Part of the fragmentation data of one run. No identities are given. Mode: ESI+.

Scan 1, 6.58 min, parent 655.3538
655.353	100
653.402	50
497.308	20
401.143	9
498.307	6
652.462	6
385.189	5
344.155	5
313.272	4
651.471	4
402.145	3
509.262	3
510.282	3
325.168	3
346.275	3
359.248	2
272.098	2
478.270	2

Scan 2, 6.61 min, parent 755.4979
325.238	100
575.432	64
309.245	33
465.319	28
251.201	28
753.447	23
583.256	21
576.431	20
313.278	20
447.323	19
573.418	19
577.444	18
343.182	17
310.259	13
307.224	12
673.355	12
406.228	10
752.462	10

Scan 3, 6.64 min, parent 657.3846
657.390	100
654.420	58
653.417	24
497.309	15
655.404	14
375.223	10
343.182	9
478.243	8
498.308	8
348.246	7
359.263	7
347.250	7
548.823	7
309.243	6
401.144	6
252.203	6
542.271	6
344.167	6

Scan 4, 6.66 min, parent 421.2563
419.286	100
353.203	83
371.209	74
335.189	58
325.172	55
343.182	44
361.276	42
307.159	28
326.178	23
309.176	21
336.197	18
354.204	18
355.222	16
361.190	16
362.272	13
412.244	12
372.213	12
289.154	11

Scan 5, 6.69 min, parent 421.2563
325.170	100
353.201	89
343.182	73
335.189	72
371.211	71
419.292	51
307.168	34
309.176	29
344.186	20
354.206	20
277.137	15
317.179	15
372.221	15
326.173	14
390.220	14
269.114	13
272.126	12
261.139	12

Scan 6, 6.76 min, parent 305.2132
305.210	100
212.240	18
281.130	8
241.278	7
163.152	6
242.281	5
284.185	4
219.176	4
228.040	4
260.151	4
217.142	3
296.205	3
177.066	3
302.203	3
207.061	3
257.116	2
290.147	2
233.034	2

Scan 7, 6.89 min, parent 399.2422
309.177	100
291.168	59
327.186	52
310.181	17
292.169	12
328.190	10
381.232	9
293.057	6
307.160	6
239.096	4
264.131	3
257.108	3
329.194	3
325.168	3
365.206	3
293.170	3
255.124	3
267.134	3

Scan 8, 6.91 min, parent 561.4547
561.453	100
543.442	22
469.404	10
449.359	8
544.441	8
487.415	5
463.371	5
477.367	3
491.375	3
357.311	3
470.407	3
505.419	3
450.363	2
245.224	2
359.331	2
345.321	2
488.418	2
331.294	2

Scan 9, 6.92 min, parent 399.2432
309.176	100
291.165	49
327.186	42
310.179	20
328.189	11
292.171	7
264.132	7
381.232	7
311.184	5
365.199	4
235.213	4
245.105	4
381.728	4
293.054	4
307.161	3
239.095	3
271.121	2
235.106	2

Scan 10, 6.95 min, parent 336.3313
319.302	100
301.291	52
320.303	24
302.294	14
275.278	11
219.215	6
318.322	6
277.287	5
263.236	5
254.256	5
249.223	5
294.319	5
221.197	4
240.236	4
245.228	4
237.229	4
261.259	4
235.216	4

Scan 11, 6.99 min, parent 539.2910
539.294	100
239.237	84
313.277	72
257.247	18
240.243	15
314.283	12
258.258	9
536.369	9
265.053	8
358.312	6
267.033	5
355.283	5
343.188	5
390.313	5
527.339	5
349.260	5
172.993	5
479.364	5

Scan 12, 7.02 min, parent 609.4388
325.241	100
341.234	52
607.416	37
591.421	33
592.429	28
251.196	23
326.253	19
606.424	19
323.220	18
419.320	18
223.211	16
233.190	16
249.184	15
493.318	14
433.325	14
437.330	14
479.351	14
267.206	13

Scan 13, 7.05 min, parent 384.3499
384.351	100
326.306	27
280.303	7
382.331	4
299.009	3
197.157	3
332.138	3
224.206	3
281.306	3
308.228	3
365.187	3
305.291	2
364.310	2
314.135	2
309.168	2
367.346	2
254.120	2
335.170	2

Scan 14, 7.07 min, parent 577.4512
309.244	100
559.437	94
325.239	61
223.208	43
560.440	40
310.251	33
326.245	24
575.412	22
251.205	20
235.210	10
561.440	10
224.211	8
269.217	7
155.109	6
574.409	4
327.242	4
343.182	4
398.733	4

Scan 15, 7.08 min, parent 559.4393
469.414	100
251.203	86
398.232	67
325.171	59
223.210	56
328.204	47
343.191	44
557.337	42
307.161	40
309.211	39
252.212	39
451.408	39
403.313	36
382.727	35
503.362	33
398.410	32
555.293	32
556.365	32

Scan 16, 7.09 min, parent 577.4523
559.436	100
309.244	76
325.241	56
251.204	38
560.442	31
310.248	20
223.208	18
326.245	10
252.209	7
233.193	7
561.448	6
235.210	6
155.105	5
217.199	4
224.210	4
575.404	3
343.182	3
269.214	3

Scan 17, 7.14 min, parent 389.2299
327.205	100
309.195	70
329.198	50
326.309	45
328.204	37
291.179	33
331.182	31
387.286	30
327.312	29
257.130	22
311.190	21
310.208	21
228.117	19
292.188	19
325.220	17
192.036	16
333.286	16
165.079	16

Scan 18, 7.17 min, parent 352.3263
335.298	100
317.287	17
336.300	16
307.303	11
289.291	7
318.291	6
251.203	6
299.275	6
237.187	4
279.230	4
293.251	3
337.305	3
265.220	3
252.205	2
209.190	2
225.190	2
300.287	2
352.323	2

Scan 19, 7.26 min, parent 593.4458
325.240	100
575.431	59
251.204	41
223.209	26
326.245	24
576.432	19
224.213	8
233.189	7
205.194	7
252.208	6
577.440	6
269.215	5
155.115	4
590.413	4
591.415	3
447.312	3
328.331	3
334.309	2

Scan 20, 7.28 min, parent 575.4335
559.435	100
309.246	75
325.239	57
575.428	52
251.204	36
573.404	33
560.432	33
397.233	29
223.210	29
517.383	23
343.181	19
235.209	16
155.111	16
310.253	14
397.730	9
279.153	8
326.225	7
361.284	7

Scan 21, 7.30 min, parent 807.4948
563.469	100
313.277	66
564.470	38
325.241	35
807.491	23
314.279	18
251.205	14
326.242	10
223.210	8
565.472	8
539.286	6
233.193	4
397.233	3
269.213	3
523.289	3
155.110	2
239.237	2
540.295	2

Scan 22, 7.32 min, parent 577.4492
559.437	100
309.244	100
325.238	61
560.438	45
223.209	35
310.248	31
251.203	24
326.244	19
561.443	10
575.424	9
155.108	8
574.409	8
224.212	7
252.207	6
235.204	6
233.195	5
311.243	5
217.197	5

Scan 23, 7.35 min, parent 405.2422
343.181	100
325.172	65
307.158	33
344.184	17
326.174	15
309.171	11
308.166	8
270.131	7
345.187	6
309.238	6
279.141	5
361.239	5
289.157	5
327.175	5
331.187	4
325.719	4
291.160	4
402.370	3

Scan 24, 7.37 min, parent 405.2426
343.181	100
325.171	60
307.160	34
344.187	16
326.179	12
309.243	9
347.292	7
361.238	6
352.233	5
308.156	5
357.196	5
270.133	5
347.176	4
289.145	4
279.136	4
337.235	4
339.185	4
281.180	4

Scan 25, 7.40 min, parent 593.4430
325.242	100
575.440	60
411.238	48
590.446	44
309.242	38
591.420	38
573.454	37
251.205	36
343.181	27
326.236	25
333.291	21
576.441	21
233.198	20
268.305	20
420.752	20
245.077	19
269.214	17
307.179	16

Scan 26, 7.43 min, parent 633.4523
633.454	100
631.428	3
630.499	1
347.220	1
389.305	1
325.204	1
269.298	1

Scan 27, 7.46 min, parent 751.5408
589.485	100
590.488	45
749.487	21
325.239	13
591.491	11
573.457	10
575.457	10
309.244	8
559.439	7
571.476	7
339.260	6
328.326	5
251.203	5
268.305	4
572.477	4
497.436	4
576.468	4
515.441	3

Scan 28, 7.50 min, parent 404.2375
343.182	100
325.170	68
307.162	34
326.178	23
401.305	17
344.190	13
308.159	12
402.308	11
316.707	8
251.199	7
347.295	7
327.180	6
347.175	5
345.183	5
223.204	4
300.234	4
184.090	4
311.162	4

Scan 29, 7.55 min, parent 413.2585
337.207	100
309.178	81
327.188	56
319.198	37
355.218	30
291.165	24
338.211	16
320.200	13
328.191	13
311.195	11
310.174	11
356.220	9
395.252	9
235.208	9
293.060	9
278.147	8
307.171	7
292.165	7

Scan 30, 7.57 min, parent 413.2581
337.206	100
309.177	86
319.195	69
327.186	31
291.168	30
338.215	26
355.219	25
395.253	12
307.165	11
310.179	11
320.202	11
395.743	9
292.168	9
293.053	8
356.221	8
343.182	8
325.163	7
328.188	7

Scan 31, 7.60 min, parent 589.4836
589.481	100
571.474	25
477.393	15
497.435	13
515.443	12
572.480	11
491.409	10
587.427	9
498.439	6
387.362	6
385.345	5
417.361	4
243.214	4
492.405	4
399.369	3
479.411	3
287.248	3
573.456	3

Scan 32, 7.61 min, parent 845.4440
845.447	100
577.237	31
343.182	17
595.248	11
325.173	11
300.998	10
589.197	9
578.237	8
313.278	6
282.981	6
344.183	5
307.162	4
264.975	4
579.245	4
533.178	3
515.149	3
596.260	3
590.206	3

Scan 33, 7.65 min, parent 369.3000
369.298	100
324.329	12
325.334	5
261.180	2
326.736	2
360.246	2
314.199	2
265.078	2
367.236	1
294.255	1
240.281	1
193.194	1
303.268	1
310.313	1
260.120	1
242.122	1
300.167	1
309.337	1

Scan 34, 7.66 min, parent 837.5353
837.539	100
835.521	15
539.284	7
834.503	7
553.338	7
567.310	6
328.324	5
525.308	5
833.522	5
791.499	5
568.327	3
268.311	3
329.331	3
313.278	2
526.307	2
353.266	2
604.467	2
335.222	2

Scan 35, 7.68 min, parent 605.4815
337.273	100
587.467	100
603.452	80
325.238	74
309.243	69
588.477	53
251.212	32
223.212	25
543.409	24
545.415	22
263.232	20
338.282	20
602.433	18
403.239	17
585.442	16
279.234	16
353.269	15
310.242	15

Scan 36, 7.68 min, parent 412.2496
343.183	100
353.201	78
325.171	78
371.212	54
335.196	41
307.161	41
337.209	29
344.185	23
319.199	20
309.177	19
372.219	16
354.202	16
403.739	14
277.139	14
326.179	13
403.240	13
355.217	12
336.190	11

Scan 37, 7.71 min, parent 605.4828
587.470	100
337.275	81
325.239	50
588.469	48
309.243	44
353.272	23
338.281	22
223.208	20
251.228	16
603.440	16
252.211	10
310.248	10
354.275	9
589.470	8
263.239	8
279.238	8
233.189	7
326.245	7

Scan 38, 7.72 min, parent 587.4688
585.408	100
403.239	84
353.203	79
343.178	77
566.489	48
571.454	46
412.248	43
309.251	42
279.234	40
263.120	35
319.240	35
477.391	35
529.429	34
337.199	33
371.207	33
527.420	33
403.745	30
286.144	30

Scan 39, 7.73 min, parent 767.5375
587.471	100
588.474	41
309.245	33
325.241	26
337.277	25
353.271	20
279.235	9
589.477	8
310.249	8
338.280	7
326.245	6
223.209	6
354.274	5
251.222	5
183.142	2
263.239	2
261.225	2
235.208	2

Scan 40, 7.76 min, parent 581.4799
371.214	100
403.255	72
313.273	67
343.177	60
578.451	49
471.295	46
404.249	39
403.739	32
402.260	29
579.415	29
251.131	26
309.245	25
326.175	24
179.101	23
494.803	20
281.145	20
327.197	20
353.203	19

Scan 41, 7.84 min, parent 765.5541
589.485	100
587.468	66
590.490	38
309.245	28
588.472	23
353.273	23
325.243	22
591.496	16
337.278	15
328.323	11
279.238	9
268.303	7
603.471	7
763.525	7
261.223	7
571.474	7
326.247	6
572.473	6

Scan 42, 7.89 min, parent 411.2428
353.203	100
371.211	100
343.180	81
325.173	73
335.191	56
307.160	49
354.206	28
344.184	26
326.175	25
372.220	24
411.243	15
330.211	14
255.095	11
329.163	10
251.235	10
330.726	10
217.077	9
409.323	8

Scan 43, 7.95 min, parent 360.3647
360.363	100
268.300	41
269.313	14
270.303	6
311.302	5
358.355	4
353.203	4
231.179	3
276.278	3
357.276	2
237.159	2
263.120	2
301.184	2
240.281	2
266.783	2
268.180	2
279.210	2
298.310	2

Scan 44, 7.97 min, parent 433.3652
433.365	100
375.326	36
431.346	17
376.327	10
371.209	5
354.208	2
283.260	2
337.203	2
353.211	2
377.332	2
372.225	2
335.186	2
414.356	2
355.230	2
429.325	1
336.712	1
388.346	1
327.179	1

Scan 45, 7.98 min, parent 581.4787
579.431	100
562.410	56
578.441	50
569.031	37
520.388	35
313.280	33
325.243	33
518.408	32
577.449	32
319.304	30
519.437	29
561.446	29
404.233	28
486.965	28
409.298	26
136.086	26
278.146	26
460.373	26

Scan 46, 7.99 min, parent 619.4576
619.458	100
349.238	7
540.007	7
293.213	4
617.454	3
331.957	3
477.994	3
475.992	2
455.989	2
558.017	2
309.246	2
350.240	1
413.975	1
616.463	1
393.974	1
294.217	1
309.952	1
559.449	1

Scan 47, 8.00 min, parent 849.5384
849.539	100
831.533	36
832.533	19
847.496	11
535.291	9
313.278	9
607.500	8
655.488	8
601.479	8
325.237	8
553.303	7
602.478	7
319.221	7
805.514	6
295.226	6
845.527	6
833.539	5
354.268	5

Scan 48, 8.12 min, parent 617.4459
617.444	100
291.195	12
347.220	6
349.237	4
615.450	3
292.204	3
540.011	3
325.237	2
293.203	2
309.237	1
353.275	1
558.011	1
348.229	1
603.477	1
614.431	1
559.427	1
267.950	1
331.956	1

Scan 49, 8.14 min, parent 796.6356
760.613	100
761.616	55
498.380	43
236.153	21
778.626	15
499.383	14
762.620	12
793.563	11
603.463	11
779.625	9
480.370	9
325.240	8
353.270	7
794.569	6
776.603	6
237.157	5
279.234	4
604.473	4

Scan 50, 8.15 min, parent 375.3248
375.328	100
282.318	12
372.353	8
239.156	5
309.202	5
160.113	5
284.303	3
312.292	3
273.224	3
298.194	3
305.303	3
273.151	2
283.315	2
373.234	2
203.081	2
355.218	2
357.264	2
373.357	2

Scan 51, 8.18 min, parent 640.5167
559.437	100
560.438	63
325.240	54
309.246	31
251.207	27
326.247	17
223.211	16
623.462	16
637.549	13
638.489	12
310.241	9
335.302	9
303.140	8
253.206	8
352.317	8
217.196	7
235.204	7
184.107	7

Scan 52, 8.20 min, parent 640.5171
559.437	100
309.240	55
560.435	37
251.202	36
325.239	31
326.246	27
310.248	21
561.447	18
252.213	11
223.210	8
578.482	7
638.518	6
217.194	6
333.275	6
335.312	6
558.448	6
294.255	6
637.582	6

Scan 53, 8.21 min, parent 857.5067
615.496	100
631.493	63
841.517	41
616.503	28
632.497	27
857.499	20
842.524	19
319.223	17
393.265	14
377.269	11
633.494	10
579.279	10
603.279	9
353.275	7
587.472	5
855.515	5
843.513	4
341.049	4

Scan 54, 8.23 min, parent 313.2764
313.281	100
260.984	54
211.988	50
226.186	38
257.270	37
256.177	35

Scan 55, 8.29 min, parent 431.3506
431.351	100
429.319	7
398.156	3
219.044	3
249.256	3
358.361	3
411.364	3
344.346	2
150.096	2
326.175	2
364.359	2
386.377	2
268.315	2
375.318	2
333.235	2
353.682	2
112.884	2
304.268	2

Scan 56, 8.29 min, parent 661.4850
661.486	100
659.498	37
658.513	15
585.452	5
658.756	5
559.431	5
351.262	5
234.194	5
433.332	5
307.195	4
599.461	4
389.305	4
475.372	4
296.117	4
349.269	4
545.395	4
547.405	4
233.161	4

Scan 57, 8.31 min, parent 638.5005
325.238	100
575.429	94
576.436	43
251.204	41
497.309	25
383.171	16
635.463	16
331.279	14
233.197	10
326.250	10
577.426	10
442.348	10
636.535	8
335.282	8
498.310	8
328.331	7
405.355	7
296.254	7

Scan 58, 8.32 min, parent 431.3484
431.351	100
429.342	6
375.327	4
428.329	3
268.295	2
279.103	2
414.413	2
316.304	2
205.121	2
318.246	2
319.304	2
313.273	2
335.205	2
406.312	2
281.152	2
355.194	2
417.359	2
242.192	2

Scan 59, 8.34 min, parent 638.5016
331.261	100
575.439	95
325.238	85
576.437	52
251.206	32
326.243	26
332.267	19
636.472	13
577.434	12
635.492	12
497.311	11
335.292	10
155.112	9
593.437	9
223.211	7
328.324	7
252.206	7
269.214	7

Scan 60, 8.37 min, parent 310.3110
310.316	100
293.305	9
211.135	7
292.312	6
275.277	5
254.191	5
256.279	5
272.298	5
308.687	5
270.292	4
308.799	2

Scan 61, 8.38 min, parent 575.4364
573.441	100
575.443	48
515.413	11
572.443	10
291.193	9
571.421	7
555.449	6
403.319	6
517.419	6
249.161	5
250.152	5
253.105	5
559.434	4
459.382	4
541.455	4
557.418	4
516.416	4
489.384	4

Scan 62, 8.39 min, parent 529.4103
529.410	100
527.396	2
513.418	2
471.385	1
207.126	1
512.410	1
526.431	1
153.078	1
475.401	1
397.228	1
495.286	1
257.106	1
473.376	1
264.739	1
443.381	1
446.420	1
388.334	1
499.380	1

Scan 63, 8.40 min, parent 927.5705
927.569	100
659.362	11
925.618	11
489.391	7
445.358	6
924.630	6
660.382	6
405.138	6
671.321	5
503.405	5
509.282	5
455.272	5
923.628	4
504.413	4
501.380	3
778.535	3
505.387	3
765.514	3

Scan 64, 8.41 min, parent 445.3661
445.366	100
442.361	24
441.354	7
443.360	7
416.355	1
389.339	1
350.310	1
384.337	1

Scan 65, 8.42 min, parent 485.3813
485.382	100
483.477	1
319.122	1
389.868	1
401.384	1
440.835	1
359.266	1
389.226	1
389.337	1
431.357	1
261.272	1
346.158	1
339.149	1
447.366	1
458.392	1
482.413	1
483.329	1
260.295	1

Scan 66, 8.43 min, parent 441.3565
441.356	100
335.341	1

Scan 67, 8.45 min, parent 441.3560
441.357	100
335.336	2
336.341	1
439.399	1
397.317	1
223.215	1
438.390	1
325.312	1
405.394	1
424.999	1
216.851	1
245.227	1
294.288	1
409.144	1

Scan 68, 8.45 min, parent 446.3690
446.370	100
442.363	12
443.353	11
444.346	10
390.334	7
389.343	5
156.034	4
411.256	4
299.119	4
195.122	3
349.284	3
427.379	3
412.257	3
403.336	3
365.321	3
401.353	3
387.320	2
428.383	2

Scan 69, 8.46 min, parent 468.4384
410.388	100
431.394	100
466.347	76
389.264	74
405.387	74
385.350	71
455.340	71
307.177	67
324.335	67
413.374	67
351.360	64
423.371	64
448.429	64
459.552	62
308.284	60
335.298	60
249.185	57
403.388	57

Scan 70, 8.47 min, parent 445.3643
445.364	100
442.359	12
443.353	7
441.351	2
389.339	2
375.306	1
405.195	1
217.171	1
300.178	1
175.020	1
276.172	1
287.234	1
424.395	1
282.136	1
320.250	1
321.803	1
357.191	1
411.268	1

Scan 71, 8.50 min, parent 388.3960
388.396	100
296.335	33
297.339	7
386.380	2
280.297	2
326.321	2
158.039	1
327.189	1
298.205	1
298.343	1
370.321	1
385.425	1
324.335	1
352.329	1
197.148	1
334.283	1
296.161	1
208.062	1

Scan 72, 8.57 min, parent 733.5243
563.467	100
731.534	88
341.309	83
733.529	58
521.460	56
366.331	55
342.307	43
715.513	39
564.478	32
272.263	31
730.541	30
255.196	25
643.476	25
539.478	23
497.312	22
716.514	22
427.253	21
713.539	21

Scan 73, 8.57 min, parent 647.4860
647.490	100
645.481	13
601.447	7
602.445	3
349.233	3
293.214	3
643.936	2
644.480	2
587.465	2
177.092	2
585.439	2
627.484	2
643.468	2
644.966	2
309.241	1
377.273	1
207.107	1
321.233	1

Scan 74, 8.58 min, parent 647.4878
647.490	100
645.484	16
643.931	4
601.441	3
321.244	3
642.926	3
349.242	2
293.208	2
587.455	1
377.267	1
375.252	1
644.492	1
413.280	1
602.458	1
643.439	1
309.248	1
325.197	1
603.465	1

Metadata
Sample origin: Cyanobacteria
Mass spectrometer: microTOF LC
Preparation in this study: Crude extracts and 75% and 100% MeOH fractions after C8 chromatography; analysed by LC-MS on a microTOF LC instrument.
Material: culture extract
Setting: freshwater
Method: microTOF LC
Study: Freshwater Cyanobacteria Crudes and Fractions University of Hawaii at Manoa
